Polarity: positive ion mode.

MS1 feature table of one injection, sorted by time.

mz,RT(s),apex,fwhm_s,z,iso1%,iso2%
636.635,996,2.5e1,7,-,-,-
129.994,996,7.1e0,4,-,-,-
610.179,996,3.7e1,3,-,-,-
608.608,996,3.0e1,8,-,-,-
660.642,996,2.2e1,5,-,-,-
139.987,996,1.9e1,3,-,-,-
663.462,996,1.2e1,4,-,-,-
533.490,996,1.2e1,6,-,-,-
142.098,996,1.1e1,5,-,-,-
730.700,997,1.2e1,3,-,-,-
537.510,997,1.2e1,3,-,-,-
492.422,997,7.1e0,4,-,-,-
146.982,997,3.9e1,14,-,-,-
590.564,997,2.5e1,7,-,-,-
217.109,997,2.5e1,11,-,-,-
384.358,997,8.3e0,6,-,-,-
492.451,997,8.1e0,4,-,-,-
487.369,998,1.9e1,3,-,-,-
142.991,998,7.0e0,7,-,-,-
618.599,999,2.8e1,5,-,-,-
630.592,999,1.5e1,3,-,-,-
532.208,999,1.3e1,4,-,-,-
110.015,999,1.2e1,5,-,-,-
614.563,999,1.2e1,3,-,-,-
583.595,999,1.6e1,4,-,-,-
498.501,999,1.4e1,4,-,-,-
570.576,999,1.3e1,7,-,-,-
110.021,999,1.0e1,4,-,-,-
112.114,999,6.1e0,4,-,-,-
634.616,1000,2.9e1,5,-,-,-
261.145,1000,2.0e1,4,-,-,-
600.547,1000,8.1e0,4,-,-,-
588.537,1000,1.9e1,6,-,-,-
521.485,1000,1.0e1,5,-,-,-
927.210,1000,9.5e0,5,-,-,-
694.686,1000,7.6e0,5,-,-,-
606.607,1001,2.4e1,3,-,-,-
105.957,1001,1.2e1,6,-,-,-
601.519,1001,1.0e1,5,-,-,-
783.572,1001,4.2e1,3,-,-,-
622.636,1001,2.2e1,7,-,-,-
672.657,1001,1.2e1,4,-,-,-
484.493,1001,8.9e0,3,-,-,-
273.170,1002,3.3e1,4,-,-,-
660.632,1002,1.7e1,5,-,-,-
658.624,1002,1.4e1,3,-,-,-
605.582,1002,1.4e1,6,-,-,-
594.596,1003,3.8e1,13,-,-,-
562.531,1003,2.1e1,12,-,-,-
596.603,1003,1.7e1,4,-,-,-
554.544,1003,1.4e1,4,-,-,-
147.931,1003,1.3e1,6,-,-,-
102.069,1003,9.4e0,4,-,-,-
592.582,1003,3.6e1,10,-,-,-
184.988,1003,1.8e1,7,-,-,-
217.102,1003,1.6e1,6,-,-,-
608.616,1004,3.1e1,3,-,-,-
674.665,1004,2.2e1,7,-,-,-
596.613,1004,2.1e1,7,-,-,-
510.498,1004,1.8e1,3,-,-,-
215.125,1004,1.7e1,5,-,-,-
579.550,1004,1.3e1,3,-,-,-
520.485,1004,1.0e1,4,-,-,-
593.443,1004,9.1e0,4,-,-,-
359.248,1004,1.3e1,4,-,-,-
438.398,1004,9.4e0,4,-,-,-
182.189,1005,3.2e1,4,-,-,-
538.526,1005,2.2e1,4,-,-,-
692.730,1005,1.0e1,5,-,-,-
581.579,1005,2.4e1,4,-,-,-
140.992,1005,9.9e0,4,-,-,-
927.221,1005,9.1e0,5,-,-,-
556.593,1005,7.9e0,4,-,-,-
548.514,1006,2.2e1,8,-,-,-
399.310,1006,1.9e1,3,-,-,-
666.667,1006,1.3e1,5,-,-,-
443.332,1006,2.4e1,8,-,-,-
620.605,1006,2.3e1,5,-,-,-
602.568,1006,1.6e1,5,-,-,-
355.282,1006,1.5e1,4,-,-,-
591.554,1006,1.3e1,6,-,-,-
537.535,1006,1.0e1,3,-,-,-
578.573,1007,2.7e1,4,-,-,-
112.090,1007,2.0e1,6,-,-,-
577.548,1007,1.5e1,6,-,-,-
129.987,1007,1.4e1,4,-,-,-
690.697,1007,1.2e1,5,-,-,-
539.533,1007,1.1e1,4,-,-,-
427.250,1007,6.8e0,4,-,-,-
606.585,1007,3.4e1,6,-,-,-
634.631,1007,2.9e1,9,-,-,-
584.478,1007,1.3e1,4,-,-,-
566.561,1008,2.3e1,4,-,-,-
658.610,1008,2.1e1,5,-,-,-
593.592,1008,1.3e1,3,-,-,-
716.680,1008,1.1e1,5,-,-,-
385.279,1008,1.0e1,5,-,-,-
338.346,1008,4.6e1,16,-,-,-
394.295,1008,1.7e1,4,-,-,-
679.701,1008,1.2e1,2,-,-,-
